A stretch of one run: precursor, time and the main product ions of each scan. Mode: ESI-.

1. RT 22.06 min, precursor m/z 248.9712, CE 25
>50%: m/z 180.9102 248.9712
10-50%: m/z 112.9837
<10%: m/z 198.9210

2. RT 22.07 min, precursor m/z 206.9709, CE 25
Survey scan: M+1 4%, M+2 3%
>50%: m/z 162.9810
10-50%: m/z 118.9912 206.9708
<10%: m/z 121.0275

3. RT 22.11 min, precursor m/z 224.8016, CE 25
>50%: m/z 224.8015
<10%: m/z 126.9032

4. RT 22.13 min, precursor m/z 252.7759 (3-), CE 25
>50%: m/z 126.9033 252.7776
10-50%: m/z 78.6656 87.6084 93.3736 126.2152 175.5424 184.9034 231.5762

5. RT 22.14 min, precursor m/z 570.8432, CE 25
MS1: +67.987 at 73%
>50%: m/z 304.9118
10-50%: m/z 174.9545 434.8690
<10%: m/z 94.0149 175.1517 278.9112 310.8698 440.8245 489.1597 551.5205

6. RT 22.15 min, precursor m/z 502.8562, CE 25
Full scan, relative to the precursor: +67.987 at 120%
>50%: m/z 304.9117
10-50%: m/z 174.9540 434.8701

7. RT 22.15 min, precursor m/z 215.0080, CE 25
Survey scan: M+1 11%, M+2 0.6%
>50%: m/z 215.0078
<10%: m/z 214.9591 215.0466 215.0564 215.1250

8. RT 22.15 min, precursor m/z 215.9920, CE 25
>50%: m/z 215.9917
<10%: m/z 144.0070

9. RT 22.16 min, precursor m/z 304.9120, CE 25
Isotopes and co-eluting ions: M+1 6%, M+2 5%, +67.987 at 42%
>50%: m/z 174.9541
10-50%: m/z 146.9592

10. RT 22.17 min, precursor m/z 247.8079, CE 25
>50%: m/z 247.8078
<10%: m/z 174.0830

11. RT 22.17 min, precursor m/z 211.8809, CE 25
>50%: m/z 126.9031
10-50%: m/z 211.8806

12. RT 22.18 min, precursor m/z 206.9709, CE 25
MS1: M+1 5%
>50%: m/z 162.9810
10-50%: m/z 118.9912 206.9709

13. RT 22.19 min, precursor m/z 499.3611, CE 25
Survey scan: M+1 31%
>50%: m/z 125.0955 187.0958 255.2306 261.1316 294.8852 499.3614
10-50%: m/z 126.9041 164.9254 174.9543 243.1221 250.8954 278.9107 304.9111 362.8790
<10%: m/z 110.9308 230.7748

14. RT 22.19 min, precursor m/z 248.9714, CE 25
>50%: m/z 112.9838 180.9103 248.9712
<10%: m/z 198.9206

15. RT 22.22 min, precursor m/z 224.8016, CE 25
>50%: m/z 224.8015
<10%: m/z 126.9033 152.0438

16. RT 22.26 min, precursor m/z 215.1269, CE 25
>50%: m/z 215.0078
<10%: m/z 214.9582 215.0467 215.0561 215.1256

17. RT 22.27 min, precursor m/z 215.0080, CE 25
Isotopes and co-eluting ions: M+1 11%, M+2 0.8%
>50%: m/z 215.0078
<10%: m/z 214.9582 215.0467 215.0559

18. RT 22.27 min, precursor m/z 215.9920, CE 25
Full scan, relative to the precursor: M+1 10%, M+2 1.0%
>50%: m/z 215.9912
<10%: m/z 144.0069

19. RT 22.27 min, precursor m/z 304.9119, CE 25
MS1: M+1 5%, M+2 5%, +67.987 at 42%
>50%: m/z 174.9542
10-50%: m/z 146.9593

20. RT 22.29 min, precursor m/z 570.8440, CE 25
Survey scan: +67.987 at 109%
>50%: m/z 304.9118
10-50%: m/z 174.9544 434.8696
<10%: m/z 288.9342

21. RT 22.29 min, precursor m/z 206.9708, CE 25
>50%: m/z 162.9810
10-50%: m/z 118.9912 206.9709

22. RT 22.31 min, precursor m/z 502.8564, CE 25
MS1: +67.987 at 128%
>50%: m/z 174.9544 304.9120
10-50%: m/z 226.8820 434.8670
<10%: m/z 110.9225 278.9145 288.9342 459.9914

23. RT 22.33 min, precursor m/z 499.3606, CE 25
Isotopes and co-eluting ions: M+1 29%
>50%: m/z 125.0952 255.2307 294.8851
10-50%: m/z 158.9762 164.9254 174.9545 187.0957 243.1219 261.1327 278.9138 304.9120 362.8777 499.3615
<10%: m/z 97.0641 196.9812 250.8944 259.2736

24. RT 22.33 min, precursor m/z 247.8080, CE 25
>50%: m/z 247.8078
<10%: m/z 143.0450

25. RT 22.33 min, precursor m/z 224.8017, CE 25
>50%: m/z 224.8014
<10%: m/z 126.9032

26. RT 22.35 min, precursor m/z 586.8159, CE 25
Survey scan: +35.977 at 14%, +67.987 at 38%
>50%: m/z 304.9118
10-50%: m/z 126.9031 174.9542 226.8389
<10%: m/z 110.9222 163.1303 191.8243 382.8705 450.8406 560.9358

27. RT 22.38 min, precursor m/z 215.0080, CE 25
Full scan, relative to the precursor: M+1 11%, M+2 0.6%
>50%: m/z 215.0078
<10%: m/z 214.9583 215.1256

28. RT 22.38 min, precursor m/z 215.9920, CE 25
>50%: m/z 215.9918
<10%: m/z 144.0071

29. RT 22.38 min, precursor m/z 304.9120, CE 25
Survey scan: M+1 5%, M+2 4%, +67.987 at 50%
>50%: m/z 174.9541
10-50%: m/z 146.9592

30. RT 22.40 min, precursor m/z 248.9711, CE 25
>50%: m/z 180.9103 248.9712
10-50%: m/z 112.9838
<10%: m/z 198.9209

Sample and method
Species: Mus musculus
Acquired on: Thermo Q Exactive Plus Orbitrap
Preparation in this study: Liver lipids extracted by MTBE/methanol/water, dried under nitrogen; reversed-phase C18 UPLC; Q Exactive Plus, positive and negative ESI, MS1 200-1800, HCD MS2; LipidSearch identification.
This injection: genotype: LBP overexpression knock-in (LBP KI/KI); material: liver; time: 16 weeks; method: negative mode, reversed phase C18; treatment: normal diet
Dataset: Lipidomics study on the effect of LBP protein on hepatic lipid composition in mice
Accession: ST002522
